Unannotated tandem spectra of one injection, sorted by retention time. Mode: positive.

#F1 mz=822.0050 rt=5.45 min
# over 50%
177.115,133.088
# 20 to 50%
221.142,188.105,166.093,144.079
# 5 to 20%
265.169,210.119,199.127,178.121,175.100,155.101,146.096,134.091,131.074,124.083,117.094,102.070

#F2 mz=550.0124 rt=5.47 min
# over 50%
133.089
# 20 to 50%
177.116,124.084,102.070
# 5 to 20%
221.143,175.100,155.102,146.097,134.093,131.072,111.075
# up to 5%
178.119,168.111,166.093,144.080,117.093,115.079

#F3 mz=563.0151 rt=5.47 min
# over 50%
177.116,133.089
# 20 to 50%
221.143,166.094,144.080,102.070
# 5 to 20%
481.272,479.257,437.245,393.217,265.171,210.121,199.099,188.107,155.102,146.097,134.093,124.084

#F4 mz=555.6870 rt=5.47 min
# over 50%
133.089
# 20 to 50%
177.116,144.080,124.083,102.070
# 5 to 20%
525.297,481.272,437.246,393.217,221.143,175.101,168.110,166.092,155.102,146.096
# up to 5%
178.119,131.073,113.062

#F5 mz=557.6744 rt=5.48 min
# over 50%
177.116,133.089,102.070
# 20 to 50%
221.143,144.080,124.083
# 5 to 20%
525.302,481.273,437.245,393.220,199.129,175.100,168.110,166.094,155.102,146.097,134.093,131.072

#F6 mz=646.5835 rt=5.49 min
# over 50%
446.266,248.164,136.078,120.082,110.073
# 20 to 50%
622.302,365.196,337.202,266.128,209.106,173.094,147.115,129.104
# 5 to 20%
436.235,349.211,201.090,181.106,130.088

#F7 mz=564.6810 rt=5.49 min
# over 50%
133.088
# 20 to 50%
177.114,124.083,102.069
# 5 to 20%
221.140,155.101,146.095,144.079,134.091,131.072
# up to 5%
199.128,188.107,178.117,175.098,168.108,166.090,159.104,111.073

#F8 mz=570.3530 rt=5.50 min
# over 50%
177.114,133.088
# 20 to 50%
146.095,144.078,124.082,102.069
# 5 to 20%
525.293,437.243,393.215,349.187,221.141,188.105,178.118,175.098,168.109,166.092,155.101,134.090

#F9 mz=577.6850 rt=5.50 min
# over 50%
177.114,133.088
# 20 to 50%
221.142,166.092,144.078,102.069
# 5 to 20%
525.294,481.265,265.168,210.118,188.105,175.097,174.074,155.101,152.062,146.096,134.091,124.082

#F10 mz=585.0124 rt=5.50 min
# over 50%
177.114,144.078,133.087
# 20 to 50%
221.141,188.105,166.092
# 5 to 20%
569.320,525.294,481.268,437.241,375.203,232.132,210.119,178.117,155.101,146.095,124.082,102.069

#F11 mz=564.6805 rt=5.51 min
# over 50%
133.087,102.068
# 20 to 50%
177.113,124.082
# 5 to 20%
221.141,175.098,159.103,155.099,146.095,134.090,131.071
# up to 5%
199.126,174.075,168.107,117.092,115.076,113.060,111.073

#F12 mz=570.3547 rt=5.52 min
# over 50%
177.113,133.087
# 20 to 50%
146.094,144.077,124.081,102.068
# 5 to 20%
481.265,437.238,393.211,221.139,199.126,190.120,188.103,178.117,175.097,168.107,166.090,155.100

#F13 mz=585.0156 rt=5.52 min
# over 50%
177.113,133.087
# 20 to 50%
166.091,144.078,124.082,102.068
# 5 to 20%
525.289,437.238,393.212,221.140,188.104,178.117,175.096,168.107,155.100,146.094,134.090,131.071

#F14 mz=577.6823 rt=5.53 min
# over 50%
133.087
# 20 to 50%
177.113,124.081,102.068
# 5 to 20%
221.140,155.100,146.095,144.077,134.090
# up to 5%
178.116,175.096,168.108,166.092,159.101,131.070,111.074

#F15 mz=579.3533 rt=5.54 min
# over 50%
133.086
# 20 to 50%
177.112,124.081,102.068
# 5 to 20%
221.140,155.099,146.094,134.089,117.091
# up to 5%
178.117,175.096,159.103,144.077,131.070,115.076,111.073

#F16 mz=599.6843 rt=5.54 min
# over 50%
177.113,144.077,133.086
# 20 to 50%
221.138,188.103,166.090,146.094,124.081,102.068
# 5 to 20%
525.287,481.263,437.237,393.209,210.116,178.117,175.096,155.098,134.090

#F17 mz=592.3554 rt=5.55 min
# over 50%
133.086
# 20 to 50%
177.112,146.094,124.081,102.068
# 5 to 20%
221.138,188.103,166.090,155.099,144.077,134.090,111.073
# up to 5%
232.127,210.117,199.125,178.117,175.097,168.107

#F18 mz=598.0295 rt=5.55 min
# over 50%
177.113,133.086
# 20 to 50%
166.090,146.094,144.077,124.080,102.068
# 5 to 20%
437.234,393.209,221.138,210.116,188.104,178.116,175.096,168.106,155.099,134.088,131.070

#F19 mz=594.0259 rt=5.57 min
# over 50%
133.086
# 20 to 50%
177.112,124.081,102.068
# 5 to 20%
178.116,175.095,155.099,146.093,144.077,131.070,111.071
# up to 5%
221.138,166.089,159.101,134.088,117.090,113.059

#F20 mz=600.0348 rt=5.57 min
# over 50%
177.112,133.086
# 20 to 50%
146.093,144.076,124.080,102.068
# 5 to 20%
569.310,481.259,437.235,393.207,221.138,188.103,178.115,175.095,168.105,166.089,155.098,113.059

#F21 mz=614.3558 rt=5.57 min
# over 50%
177.112,133.086
# 20 to 50%
221.137,188.103,166.090,144.076,124.080,102.067
# 5 to 20%
525.285,437.233,232.127,210.116,178.117,168.106,155.099,146.094,134.089,131.070

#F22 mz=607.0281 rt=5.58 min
# over 50%
133.086
# 20 to 50%
177.112,144.076,124.080,102.068
# 5 to 20%
221.138,188.102,175.096,166.089,155.099,146.094,134.089,131.069,111.072
# up to 5%
199.124,178.116,168.107,117.091

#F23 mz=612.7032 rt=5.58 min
# over 50%
177.111,133.086
# 20 to 50%
166.089,144.076,124.080,102.067
# 5 to 20%
437.235,221.137,199.124,199.092,188.103,178.116,175.095,168.106,155.098,146.093,134.089,131.071

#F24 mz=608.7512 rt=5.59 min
# over 50%
133.097
# 20 to 50%
177.126,155.111,146.105,124.091,102.076
# 5 to 20%
221.156,178.129,175.110,144.088,134.100,131.082
# up to 5%
199.142,188.116,168.120,117.100,115.083,111.081

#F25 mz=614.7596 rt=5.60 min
# over 50%
177.126,133.097
# 20 to 50%
166.103,144.088,124.091,102.076
# 5 to 20%
569.360,437.271,393.241,265.185,221.156,188.118,178.131,175.110,168.121,155.111,146.106,134.099

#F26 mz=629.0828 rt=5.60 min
# over 50%
177.126,166.103,144.088,133.097
# 20 to 50%
221.156,210.132,188.118,102.076
# 5 to 20%
613.391,481.298,254.164,232.147,199.110,190.133,178.130,155.111,146.105,124.091

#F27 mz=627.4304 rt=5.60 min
# over 50%
177.126,144.089,133.097
# 20 to 50%
221.156,188.118,166.104
# 5 to 20%
569.360,232.149,210.134,178.130,175.109,168.120,155.112,146.106,134.100,131.080,124.091,102.076

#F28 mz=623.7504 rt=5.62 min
# over 50%
622.069
# 20 to 50%
133.094
# 5 to 20%
540.040,478.019,177.123,124.088,102.074
# up to 5%
558.051,476.022,393.994,146.103

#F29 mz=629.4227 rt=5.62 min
# over 50%
177.123,133.094
# 20 to 50%
166.101,146.102,144.085,124.088,102.074
# 5 to 20%
437.261,393.233,221.152,199.138,188.114,178.126,175.107,155.109,134.097,131.077,117.098

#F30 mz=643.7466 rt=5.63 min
# over 50%
177.123,166.100,144.086,133.094
# 20 to 50%
221.152,210.129,188.115
# 5 to 20%
525.318,331.193,254.158,243.135,232.143,175.107,155.107,146.103,134.099,124.087,102.074

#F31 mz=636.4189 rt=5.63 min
# over 50%
177.123,133.094
# 20 to 50%
166.100,144.085,124.088,102.074
# 5 to 20%
265.179,221.152,210.128,188.115,155.108,146.103,134.098,117.098
# up to 5%
199.136,199.108,137.071,111.080

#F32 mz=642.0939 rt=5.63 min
# over 50%
177.123,133.094
# 20 to 50%
221.152,166.100,144.086,102.074
# 5 to 20%
393.235,331.193,232.143,210.130,188.114,178.126,175.107,168.117,155.108,146.102,131.078,124.088

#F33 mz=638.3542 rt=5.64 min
# over 50%
177.103,133.079
# 20 to 50%
146.086,124.074,102.063
# 5 to 20%
221.127,175.086,166.082,155.091,144.069,134.082
# up to 5%
210.105,188.092,178.106,168.098,131.062,117.085,111.067

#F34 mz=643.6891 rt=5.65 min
# over 50%
177.103,133.079
# 20 to 50%
166.081,146.086,144.070,124.074,102.062
# 5 to 20%
525.260,437.212,393.191,221.127,210.106,199.116,190.111,188.094,175.088,168.098,155.090

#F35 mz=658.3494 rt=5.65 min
# over 50%
177.103,166.081,144.069,133.079
# 20 to 50%
221.127,188.094
# 5 to 20%
613.307,437.215,265.148,254.130,232.118,210.105,199.081,155.091,146.086,131.061,124.074,102.062

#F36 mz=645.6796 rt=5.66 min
# over 50%
177.103,133.079
# 20 to 50%
166.081,146.086,144.069,124.074,102.063
# 5 to 20%
437.211,265.151,221.127,210.104,199.115,190.110,188.093,168.098,155.090,134.083,113.054

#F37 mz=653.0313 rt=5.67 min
# over 50%
177.104,133.080
# 20 to 50%
124.075,102.063
# 5 to 20%
221.129,188.095,178.106,175.088,168.098,166.083,155.093,146.087,144.071,134.083,131.064,117.085
# up to 5%
210.108,111.068

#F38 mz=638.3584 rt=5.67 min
# over 50%
177.103,133.080,124.075
# 20 to 50%
155.092,146.086,102.063
# 5 to 20%
371.211,221.131,178.106,175.090,168.099,166.081,144.072,142.086,134.084,131.064,129.097,117.084

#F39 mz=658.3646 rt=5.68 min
# over 50%
177.104,133.080
# 20 to 50%
221.128,188.094,166.083,146.087,144.070,124.075,102.063
# 5 to 20%
525.266,393.191,265.153,178.107,175.087,168.100,155.092,134.083,131.064

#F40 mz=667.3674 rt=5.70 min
# over 50%
177.103,133.079
# 20 to 50%
146.086,124.074,102.063
# 5 to 20%
622.000,221.128,199.114,188.094,178.107,166.080,159.093,155.091,144.070,134.083,117.085,111.067
# up to 5%
168.099

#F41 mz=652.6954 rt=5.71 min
# over 50%
133.079,124.074,102.063
# 20 to 50%
177.103,155.091,146.086,110.066
# 5 to 20%
270.133,245.064,221.127,178.105,173.083,159.083,136.069,131.064,129.096,117.084,111.067

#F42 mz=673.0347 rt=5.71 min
# over 50%
177.103,133.079
# 20 to 50%
166.081,144.069,124.074,102.062
# 5 to 20%
569.281,265.150,221.128,199.113,188.093,175.087,168.098,159.093,155.091,146.086,134.081,117.085

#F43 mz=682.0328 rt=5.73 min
# over 50%
133.078,102.061
# 20 to 50%
177.101,155.089,146.084,124.073
# 5 to 20%
221.123,199.112,188.090,175.085,168.096,166.078,159.089,144.067,134.081,131.061,129.094,120.072

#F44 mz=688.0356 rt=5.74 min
# over 50%
177.101,133.078
# 20 to 50%
221.124,146.084,144.068,102.061
# 5 to 20%
199.113,188.091,175.085,168.097,166.078,159.084,155.088,134.080,131.062,129.094,124.073,110.065

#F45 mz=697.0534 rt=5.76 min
# over 50%
177.103,133.080
# 20 to 50%
155.090,146.086,124.075,102.062
# 5 to 20%
221.126,188.092,175.087,168.099,166.081,144.070,134.083,131.064,117.084
# up to 5%
227.092,142.083,115.069

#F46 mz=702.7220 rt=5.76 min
# over 50%
177.103,133.079
# 20 to 50%
221.127,166.081,146.087,144.069,124.074,102.062
# 5 to 20%
232.116,199.113,188.092,178.107,168.098,157.080,155.091,134.083,131.064,117.086

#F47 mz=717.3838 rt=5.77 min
# over 50%
177.103,144.069,133.079
# 20 to 50%
221.127,210.106,188.093,166.082,124.075,102.062
# 5 to 20%
265.150,232.118,199.115,178.108,175.088,155.091,146.087,131.062,129.095

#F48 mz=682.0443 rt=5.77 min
# over 50%
177.103,133.079
# 20 to 50%
251.134,178.113,129.096,124.076,120.076,102.062
# 5 to 20%
240.112,201.107,199.111,186.113,185.045,173.115,166.049,146.086,110.065,104.048

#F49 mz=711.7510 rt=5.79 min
# over 50%
177.109,133.083
# 20 to 50%
155.096,124.078,102.066
# 5 to 20%
232.125,221.134,199.121,188.099,175.092,168.106,166.087,146.092,144.074,134.087,129.099,117.089
# up to 5%
113.059

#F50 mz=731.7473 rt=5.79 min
# over 50%
177.109,133.084
# 20 to 50%
221.133,188.099,166.087,146.091,144.074
# 5 to 20%
254.137,232.126,210.111,199.120,178.110,168.104,155.095,134.085,131.068,124.078,102.066

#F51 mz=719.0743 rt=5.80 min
# over 50%
177.108,133.083
# 20 to 50%
221.133,188.100,144.074,124.078,102.066
# 5 to 20%
393.205,210.111,199.121,168.102,166.088,155.096,146.091,136.073,131.068,129.100,111.071

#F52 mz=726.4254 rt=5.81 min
# over 50%
133.083
# 20 to 50%
177.109,155.096,146.091,124.078,102.065
# 5 to 20%
221.135,210.110,199.120,188.100,175.093,166.087,144.074,136.075,134.085,129.100,120.079,111.071

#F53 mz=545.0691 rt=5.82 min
# over 50%
133.083,102.066
# 20 to 50%
177.109,124.079
# 5 to 20%
221.136,168.104,159.099,155.097,146.091,144.073,134.088,115.074,113.059
# up to 5%
481.255,419.213,178.113,166.086,131.069

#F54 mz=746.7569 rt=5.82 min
# over 50%
177.109,144.074,133.084
# 20 to 50%
232.125,221.134,188.100,166.087,102.066
# 5 to 20%
254.137,210.113,199.119,168.103,155.097,146.090,136.074,129.099,124.079,120.078

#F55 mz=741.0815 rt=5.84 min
# over 50%
133.080
# 20 to 50%
177.104,155.091,124.075,102.063
# 5 to 20%
221.130,188.095,183.140,175.088,168.099,146.088,144.069,136.069,129.096,120.075,117.086,113.054,110.067

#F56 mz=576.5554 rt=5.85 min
# over 50%
177.104,133.080
# 20 to 50%
221.127,166.081,146.087,144.070,124.075,102.063
# 5 to 20%
569.288,525.263,481.240,437.215,265.152,210.107,190.111,188.094,155.092,131.060

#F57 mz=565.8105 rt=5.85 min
# over 50%
133.080
# 20 to 50%
177.104,124.075,102.063
# 5 to 20%
221.128,178.108,175.086,166.082,155.091,146.086,144.070,134.083,113.054
# up to 5%
168.098,131.064,117.086,115.070

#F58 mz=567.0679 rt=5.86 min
# over 50%
133.080,102.063
# 20 to 50%
177.104,146.087,124.075
# 5 to 20%
221.128,175.089,168.099,155.092,144.071,134.083,131.064,115.069,113.054
# up to 5%
199.116,178.107,159.094,117.086

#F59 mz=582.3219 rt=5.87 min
# over 50%
177.104,133.080
# 20 to 50%
166.082,146.087,144.070,124.074,102.063
# 5 to 20%
569.291,525.267,481.241,437.215,393.191,221.129,188.094,178.107,168.098,155.091,134.083

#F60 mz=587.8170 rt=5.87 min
# over 50%
177.104,133.080
# 20 to 50%
166.082,146.087,144.070,124.075,102.063
# 5 to 20%
525.264,481.241,437.215,221.129,210.106,188.094,168.098,155.092,152.052,137.056,134.083

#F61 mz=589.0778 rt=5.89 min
# over 50%
133.080
# 20 to 50%
177.104,146.087,124.075,102.063
# 5 to 20%
221.128,168.097,166.081,155.091,144.070,134.083,131.064,117.085
# up to 5%
190.111,188.095,178.107,175.087,111.068

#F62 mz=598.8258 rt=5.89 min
# over 50%
177.104,133.080
# 20 to 50%
166.082,146.087,144.070,124.075,102.063
# 5 to 20%
569.290,437.213,393.188,232.119,221.128,210.105,188.095,175.086,174.065,168.098,155.091

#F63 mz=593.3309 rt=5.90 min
# over 50%
177.104,133.080
# 20 to 50%
146.087,144.070,124.075,102.063
# 5 to 20%
569.287,481.239,393.190,349.167,221.128,188.094,175.088,168.100,166.082,155.092,134.084,117.085

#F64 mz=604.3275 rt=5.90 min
# over 50%
177.104,133.080
# 20 to 50%
166.082,146.087,144.070,124.075,102.063
# 5 to 20%
525.264,437.215,393.191,221.128,210.106,199.117,188.094,178.107,175.087,168.100,155.092

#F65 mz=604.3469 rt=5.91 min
# over 50%
133.082
# 20 to 50%
177.106,146.089,144.071,124.077,102.064
# 5 to 20%
569.296,393.194,221.131,190.113,188.095,175.090,168.101,166.085,155.094,134.085
# up to 5%
525.267,349.169

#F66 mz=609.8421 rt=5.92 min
# over 50%
177.106,133.082
# 20 to 50%
146.089,144.072,124.077,102.064
# 5 to 20%
525.272,437.221,221.131,188.096,178.110,175.091,168.101,166.085,155.093,134.085,131.065,111.069

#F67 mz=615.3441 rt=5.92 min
# over 50%
177.107,133.082
# 20 to 50%
166.084,146.089,144.072,124.076,102.064
# 5 to 20%
481.246,437.220,349.169,221.131,190.114,188.096,178.110,175.089,168.101,155.094,134.085

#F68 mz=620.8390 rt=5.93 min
# over 50%
539.989,177.106,133.082
# 20 to 50%
557.997,477.974,188.096,166.084,144.072,124.077,102.064
# 5 to 20%
475.980,455.972,415.957,393.957,221.131,210.109,155.093,146.089

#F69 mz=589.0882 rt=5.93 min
# over 50%
133.081,124.078,102.063
# 20 to 50%
177.107,146.089
# 5 to 20%
217.747,203.119,199.118,175.091,159.092,157.078,155.096,144.074,134.086,131.066,117.089,111.067,110.067

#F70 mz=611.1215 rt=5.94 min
# over 50%
133.087,102.068
# 20 to 50%
177.112,146.094,124.081
# 5 to 20%
221.138,178.115,175.097,168.107,166.089,155.099,144.077,134.090,131.070,117.091,111.073
# up to 5%
199.127,159.102

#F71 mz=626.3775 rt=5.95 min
# over 50%
177.112,133.087
# 20 to 50%
623.033,166.090,146.094,144.077,124.081,102.068
# 5 to 20%
624.035,481.263,393.209,221.139,210.116,188.103,178.116,175.096,168.107,155.099

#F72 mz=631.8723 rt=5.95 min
# over 50%
177.112,133.086
# 20 to 50%
166.090,146.094,144.077,124.081,102.067
# 5 to 20%
613.342,437.235,265.164,232.129,221.138,210.116,190.120,188.103,168.107,155.099,134.089

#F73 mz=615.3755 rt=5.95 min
# over 50%
177.112,133.086,102.068
# 20 to 50%
221.137,146.093,144.077,124.081
# 5 to 20%
569.312,437.236,393.208,265.164,210.116,190.120,188.104,168.107,166.090,155.099,131.070

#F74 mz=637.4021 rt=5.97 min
# over 50%
177.117,133.089
# 20 to 50%
146.098,144.081,124.084,102.070
# 5 to 20%
437.247,393.219,349.192,221.144,199.130,188.108,175.101,168.111,166.094,155.103,131.074
# up to 5%
210.121

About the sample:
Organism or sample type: Homo sapiens
MS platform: maXis
Preparation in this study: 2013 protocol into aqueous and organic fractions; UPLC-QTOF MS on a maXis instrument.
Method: aqueous extract, maXis
Material: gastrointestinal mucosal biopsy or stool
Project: Human dataset
